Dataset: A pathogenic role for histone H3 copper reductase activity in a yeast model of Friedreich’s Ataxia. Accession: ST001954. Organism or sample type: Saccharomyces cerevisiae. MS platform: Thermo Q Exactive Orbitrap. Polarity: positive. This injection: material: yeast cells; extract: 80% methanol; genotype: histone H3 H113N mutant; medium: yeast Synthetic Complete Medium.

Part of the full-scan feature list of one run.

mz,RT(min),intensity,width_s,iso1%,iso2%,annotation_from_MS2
104.1074,8.97,1.7e7,14,5,-,
277.1393,8.97,1.1e7,14,12,-,
235.0922,8.97,1.8e6,14,7,-,
144.0479,9.02,3.3e7,35,7,5,
139.0979,9.02,1.5e7,35,6,-,C6H11N4+
265.2261,9.02,6.4e6,23,13,5,
265.0007,9.02,3.4e6,23,13,-,
232.1405,9.02,3.3e6,14,-,-,C8H18N5O3+
265.0598,9.02,2.6e6,29,-,-,
163.0979,9.07,6.5e6,32,8,-,C8H11N4+
265.0926,9.07,3.0e6,29,-,-,
476.1996,9.07,1.6e6,26,20,-,
268.1033,9.12,1.9e6,18,25,-,
223.0748,9.17,5.0e7,15,7,4,
407.1708,9.27,1.0e7,15,14,3,C14H27N6O6S+
204.0894,9.27,6.5e6,12,16,-,
251.0698,9.27,4.3e6,96,-,-,C8H15N2O5S+
379.1646,9.36,4.5e6,18,16,5,C14H27N4O6S+
134.0450,9.36,2.9e6,32,-,-,
232.5999,9.36,2.5e6,15,17,-,
243.0266,9.36,1.9e6,14,6,-,
278.0635,9.36,1.6e6,17,8,-,
147.0765,9.46,1.1e7,90,-,-,Glutamine; C5H10N2O3 [M+H]+
175.1443,9.46,9.0e6,14,8,-,C8H19N2O2+
276.1553,9.46,2.1e6,14,12,-,
200.0321,9.46,1.5e6,15,-,-,
282.0972,9.51,5.4e6,15,14,2,
337.1716,9.51,1.8e6,15,12,-,C12H25N4O7+
300.1078,9.56,1.3e7,18,14,2,C13H18NO7+
138.0551,9.56,5.2e6,18,7,-,
309.1655,9.60,2.0e6,18,12,-,
206.1522,9.66,3.2e6,27,23,-,
291.1299,9.75,4.3e6,15,11,-,
203.1505,9.80,2.0e7,18,9,-,
584.0890,9.80,9.2e6,12,18,4,Uridine diphosphate glucose; C15H24N2O17P2 [M+NH4]+
251.0962,9.80,1.9e6,27,12,5,
405.0093,9.85,1.9e6,18,9,-,
422.0360,9.90,4.1e6,15,11,3,
352.1173,9.95,4.3e6,15,12,4,C12H22N3O7S+
508.0033,9.95,2.1e6,15,12,-,
278.0636,10.05,9.7e6,15,6,2,
261.0373,10.05,5.3e6,15,7,2,
304.1616,10.05,4.2e6,15,12,-,C11H22N5O5+
243.0267,10.05,2.7e6,15,5,-,
225.0160,10.05,2.5e6,15,6,-,
319.1137,10.10,3.7e6,15,13,-,C12H19N2O8+
157.1701,10.15,8.5e6,49,10,1,
277.1031,10.15,1.9e6,15,12,-,
360.1500,10.21,7.5e6,15,13,3,
116.0710,10.21,2.0e6,37,-,-,
189.1599,10.46,2.6e7,15,10,-,C9H21N2O2+
157.0803,10.52,1.5e6,61,-,-,
212.0952,10.57,3.5e7,143,7,4,C7H18NO4S+
613.1595,10.57,1.9e7,12,26,10,
307.0833,10.62,8.7e6,12,25,-,
277.1031,10.62,3.0e6,12,9,-,
369.2497,10.62,2.8e6,19,19,2,C18H33N4O4+
711.1268,10.62,2.4e6,12,26,17,
185.1287,10.62,2.0e6,19,19,-,
356.6231,10.67,3.7e6,15,31,-,
278.5726,10.72,6.6e6,12,21,-,
133.0280,10.72,5.6e6,12,-,-,
248.0219,10.72,3.5e6,12,-,-,
556.1381,10.72,3.3e6,15,21,8,
363.1542,10.83,1.9e6,16,12,-,
133.0973,10.88,7.9e7,19,0,-,C5H13N2O2+
116.0710,10.88,2.5e7,19,5,-,C5H9NO2 [M+H]+
115.0870,10.88,8.7e6,19,5,-,
134.1006,10.88,4.8e6,19,2,-,
189.1347,11.09,6.2e6,22,7,-,
161.1285,11.14,6.0e6,16,8,1,
255.0975,11.50,1.1e8,24,12,1,Nicotinamide riboside; C11H15N2O5 [M]+
123.0556,11.50,2.2e7,24,6,-,C6H7N2O+
156.0769,11.50,1.5e7,50,-,-,
358.2008,11.65,9.3e6,33,14,4,
147.1127,11.71,9.8e8,9,10,1,
130.0864,11.71,9.6e7,9,11,1,C6H12NO2+
129.1024,11.71,4.2e6,9,-,-,
147.0925,11.75,1.4e7,17,7,-,
148.1099,11.75,9.0e6,9,11,-,
147.1189,11.75,7.4e6,24,-,-,
147.1581,11.75,3.4e6,12,-,-,
147.1013,11.75,2.8e6,17,12,-,
147.1366,11.75,2.4e6,14,-,-,
147.1127,11.81,1.7e9,15,7,-,
130.0864,11.81,1.7e8,15,6,-,
293.2186,11.81,3.9e7,21,13,1,
191.1028,11.81,1.2e7,21,8,-,C7H15N2O4+
129.1024,11.81,8.3e6,15,10,-,
169.0948,11.81,1.7e6,29,-,-,
147.0949,11.85,9.9e6,15,9,-,
147.1605,11.85,9.5e6,18,6,-,
84.0814,11.85,9.0e6,21,5,-,
147.1170,11.85,5.6e6,24,-,-,
147.0903,11.85,4.3e6,17,-,-,
147.1029,11.85,3.7e6,18,9,-,
147.0974,11.85,2.8e6,18,-,-,
147.1257,11.85,1.8e6,24,-,-,
130.1030,11.85,1.8e6,15,-,-,
130.0817,11.85,1.6e6,18,-,-,
